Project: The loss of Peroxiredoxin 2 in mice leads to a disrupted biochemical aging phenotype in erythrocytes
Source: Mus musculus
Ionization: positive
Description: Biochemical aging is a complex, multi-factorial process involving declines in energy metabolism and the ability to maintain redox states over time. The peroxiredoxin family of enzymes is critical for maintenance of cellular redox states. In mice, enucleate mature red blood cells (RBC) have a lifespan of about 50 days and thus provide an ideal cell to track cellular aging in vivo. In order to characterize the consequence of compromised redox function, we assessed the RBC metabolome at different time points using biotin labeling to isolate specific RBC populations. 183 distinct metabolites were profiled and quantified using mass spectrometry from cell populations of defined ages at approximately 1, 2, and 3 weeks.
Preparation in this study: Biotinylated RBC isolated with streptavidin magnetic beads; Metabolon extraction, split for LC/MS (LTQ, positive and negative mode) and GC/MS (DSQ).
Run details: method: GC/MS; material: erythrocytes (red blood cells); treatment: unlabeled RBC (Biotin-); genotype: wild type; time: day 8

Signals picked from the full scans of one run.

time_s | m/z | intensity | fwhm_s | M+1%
583 | 82.2 | 6.9e4 | 2 | -
584 | 315.1 | 2.7e5 | 2 | -
584 | 387.2 | 1.2e5 | 1 | -
584 | 103.4 | 6.9e4 | 2 | -
584 | 356.0 | 6.5e4 | 1 | -
584 | 298.0 | 2.1e5 | 1 | -
584 | 241.0 | 1.8e5 | 1 | -
584 | 101.1 | 1.6e5 | 1 | -
584 | 211.1 | 1.6e5 | 2 | -
584 | 285.1 | 1.3e5 | 1 | -
584 | 445.1 | 1.2e5 | 1 | 34
584 | 256.1 | 1.1e5 | 1 | -
584 | 218.2 | 9.5e4 | 2 | -
584 | 328.1 | 9.4e4 | 2 | 37
584 | 341.1 | 8.8e4 | 1 | -
584 | 314.2 | 7.6e4 | 2 | -
584 | 100.5 | 7.3e4 | 2 | -
584 | 217.2 | 6.7e4 | 1 | -
584 | 313.0 | 6.5e4 | 2 | -
584 | 370.2 | 6.4e4 | 1 | -
584 | 373.1 | 6.4e4 | 1 | -
585 | 103.0 | 1.9e5 | 1 | -
585 | 315.2 | 1.3e5 | 2 | -
585 | 316.1 | 1.0e5 | 2 | 22
585 | 192.8 | 7.7e4 | 2 | -
585 | 225.1 | 7.4e4 | 2 | -
585 | 135.1 | 5.9e4 | 1 | -
585 | 206.4 | 9.9e4 | 1 | -
585 | 149.2 | 6.5e4 | 3 | -
586 | 281.0 | 7.5e4 | 6 | -
587 | 146.6 | 1.0e5 | 1 | -
587 | 216.7 | 1.2e5 | 1 | -
587 | 148.2 | 6.9e4 | 9 | -
587 | 149.3 | 6.3e4 | 2 | -
588 | 191.1 | 8.0e4 | 3 | -
588 | 221.2 | 1.0e5 | 2 | -
588 | 72.1 | 1.1e5 | 1 | -
588 | 221.0 | 7.8e4 | 2 | -
589 | 281.1 | 1.2e5 | 2 | -
589 | 269.2 | 6.7e4 | 1 | -
590 | 332.1 | 9.4e4 | 1 | 30
590 | 346.1 | 8.9e4 | 1 | -
590 | 330.6 | 8.3e4 | 2 | -
590 | 91.2 | 7.4e4 | 1 | -
590 | 331.2 | 2.0e5 | 1 | -
590 | 154.2 | 1.7e5 | 1 | -
590 | 272.3 | 6.7e4 | 1 | -
590 | 55.1 | 6.6e4 | 1 | -
590 | 139.2 | 6.1e4 | 2 | -
590 | 245.3 | 2.2e5 | 1 | -
590 | 72.4 | 1.7e5 | 2 | -
590 | 131.0 | 1.4e5 | 2 | -
590 | 145.3 | 1.3e5 | 1 | -
590 | 128.2 | 1.1e5 | 1 | -
590 | 126.0 | 9.6e4 | 1 | -
590 | 203.4 | 7.8e4 | 1 | -
590 | 191.1 | 7.6e4 | 5 | -
590 | 76.2 | 7.4e4 | 3 | -
590 | 149.2 | 7.0e4 | 3 | -
590 | 146.4 | 6.8e4 | 1 | -
590 | 115.2 | 6.2e4 | 2 | -
590 | 244.4 | 6.1e4 | 1 | -
590 | 129.1 | 6.1e4 | 1 | -
591 | 245.0 | 1.5e5 | 2 | -
591 | 133.1 | 1.2e5 | 2 | -
591 | 148.0 | 9.0e4 | 2 | -
591 | 246.2 | 7.2e4 | 1 | -
591 | 59.0 | 6.7e4 | 2 | -
591 | 193.1 | 6.2e4 | 2 | -
591 | 299.2 | 8.4e4 | 1 | -
591 | 96.1 | 6.9e4 | 2 | -
592 | 192.1 | 6.1e4 | 1 | -
592 | 77.1 | 1.0e5 | 1 | -
593 | 206.2 | 9.3e4 | 2 | -
593 | 299.1 | 9.8e4 | 1 | 34
593 | 191.2 | 6.6e4 | 5 | -
594 | 355.2 | 6.2e4 | 1 | -
594 | 146.8 | 1.9e5 | 4 | -
594 | 341.1 | 6.9e4 | 2 | 19
594 | 221.2 | 6.6e4 | 2 | -
595 | 281.2 | 1.4e5 | 2 | -
595 | 149.1 | 6.5e4 | 3 | -
596 | 76.9 | 7.5e4 | 3 | -
597 | 96.1 | 7.1e4 | 3 | -
598 | 209.1 | 1.5e5 | 1 | -
598 | 221.2 | 8.4e4 | 3 | -
598 | 312.3 | 1.0e5 | 1 | -
601 | 211.1 | 2.8e5 | 1 | -
601 | 77.1 | 2.5e5 | 1 | -
601 | 102.1 | 2.3e5 | 1 | -
601 | 357.2 | 2.0e5 | 1 | 20
601 | 328.2 | 1.9e5 | 1 | -
601 | 213.1 | 1.8e5 | 1 | -
601 | 70.1 | 1.6e5 | 1 | -
601 | 116.1 | 1.4e5 | 1 | -
601 | 214.1 | 1.2e5 | 1 | -
601 | 144.2 | 1.0e5 | 2 | -
601 | 55.1 | 9.5e4 | 2 | -
601 | 194.2 | 8.7e4 | 2 | -
601 | 155.2 | 8.7e4 | 1 | -
601 | 84.1 | 8.6e4 | 2 | -
601 | 298.3 | 8.4e4 | 2 | -
601 | 159.2 | 8.4e4 | 2 | -
601 | 161.0 | 8.0e4 | 1 | -
601 | 153.1 | 8.0e4 | 1 | -
601 | 196.1 | 7.8e4 | 1 | -
601 | 87.1 | 7.4e4 | 1 | -
601 | 114.7 | 7.1e4 | 1 | -
601 | 195.2 | 7.0e4 | 2 | -
601 | 157.6 | 7.0e4 | 2 | -
601 | 169.2 | 6.9e4 | 2 | -
601 | 142.7 | 6.0e4 | 1 | -
601 | 164.0 | 5.9e4 | 1 | -
602 | 99.2 | 2.8e5 | 1 | -
602 | 58.1 | 2.7e5 | 1 | -
602 | 127.0 | 2.6e5 | 1 | -
602 | 145.2 | 2.3e5 | 2 | -
602 | 222.1 | 2.1e5 | 1 | -
602 | 117.0 | 2.1e5 | 1 | -
602 | 210.2 | 2.0e5 | 1 | -
602 | 160.1 | 2.0e5 | 1 | -
602 | 91.1 | 1.9e5 | 2 | -
602 | 191.2 | 1.9e5 | 1 | -
602 | 71.0 | 1.7e5 | 1 | -
602 | 57.1 | 1.6e5 | 1 | -
602 | 203.2 | 1.6e5 | 1 | -
602 | 63.1 | 1.6e5 | 1 | -
602 | 118.1 | 1.4e5 | 1 | -
602 | 119.1 | 1.3e5 | 1 | -
602 | 209.1 | 1.3e5 | 3 | -
602 | 90.2 | 1.3e5 | 1 | -
602 | 163.1 | 1.3e5 | 2 | -
602 | 223.2 | 1.3e5 | 2 | -
602 | 238.1 | 1.2e5 | 1 | -
602 | 214.7 | 1.2e5 | 1 | -
602 | 330.1 | 1.1e5 | 1 | 31
602 | 212.1 | 1.1e5 | 1 | -
602 | 174.2 | 1.0e5 | 2 | -
602 | 86.1 | 1.0e5 | 1 | -
602 | 240.1 | 9.9e4 | 1 | -
602 | 327.6 | 9.1e4 | 1 | -
602 | 93.1 | 8.6e4 | 1 | -
602 | 158.1 | 8.4e4 | 2 | -
602 | 204.2 | 8.2e4 | 2 | -
602 | 175.1 | 8.0e4 | 1 | -
602 | 176.0 | 7.7e4 | 1 | -
602 | 329.0 | 7.6e4 | 1 | -
602 | 98.3 | 7.1e4 | 2 | -
602 | 85.5 | 6.9e4 | 2 | -
602 | 61.1 | 6.7e4 | 1 | -
602 | 239.1 | 6.4e4 | 1 | -
602 | 154.3 | 6.1e4 | 2 | -
602 | 56.1 | 6.0e4 | 1 | -
602 | 60.0 | 5.9e4 | 1 | -
602 | 89.1 | 2.7e5 | 1 | -
602 | 115.1 | 1.4e5 | 1 | -
602 | 205.2 | 7.7e4 | 2 | -
602 | 95.1 | 7.5e4 | 1 | -
602 | 327.1 | 6.4e4 | 2 | -
602 | 69.1 | 6.1e4 | 1 | -
604 | 266.2 | 6.5e4 | 1 | -
604 | 265.1 | 1.8e5 | 1 | -
604 | 280.3 | 1.2e5 | 1 | -
604 | 265.4 | 1.1e5 | 1 | -
606 | 132.6 | 6.8e4 | 3 | -
606 | 229.2 | 1.7e5 | 1 | 27
606 | 241.2 | 1.5e5 | 1 | -
606 | 256.2 | 8.7e4 | 2 | -
606 | 363.2 | 8.5e4 | 1 | -
606 | 96.0 | 7.7e4 | 2 | -
606 | 273.1 | 2.8e5 | 1 | 26
606 | 361.2 | 1.6e5 | 1 | -
606 | 271.3 | 8.3e4 | 2 | -
606 | 129.1 | 7.4e4 | 2 | -
607 | 74.1 | 2.3e5 | 2 | -
607 | 133.0 | 1.2e5 | 2 | -
607 | 72.2 | 2.4e5 | 2 | -
607 | 200.1 | 2.0e5 | 1 | -
607 | 131.9 | 1.2e5 | 1 | -
607 | 59.0 | 1.2e5 | 2 | -
607 | 86.1 | 1.1e5 | 1 | -
607 | 128.2 | 1.1e5 | 1 | -
607 | 130.2 | 1.1e5 | 1 | -
607 | 100.1 | 1.1e5 | 2 | -
607 | 218.2 | 1.0e5 | 1 | 26
607 | 102.2 | 9.6e4 | 1 | -
607 | 131.1 | 9.4e4 | 1 | -
607 | 117.1 | 9.3e4 | 1 | -
607 | 172.3 | 8.1e4 | 2 | -
607 | 217.3 | 7.0e4 | 2 | -
607 | 145.6 | 6.9e4 | 2 | -
607 | 141.2 | 1.7e5 | 2 | -
607 | 140.6 | 1.0e5 | 2 | -
607 | 175.1 | 8.3e4 | 2 | -
607 | 215.2 | 7.1e4 | 2 | -
609 | 255.9 | 1.1e5 | 1 | -
609 | 256.3 | 2.8e5 | 1 | -
609 | 142.1 | 1.8e5 | 1 | -
609 | 156.3 | 1.1e5 | 1 | -
609 | 257.3 | 9.6e4 | 1 | -
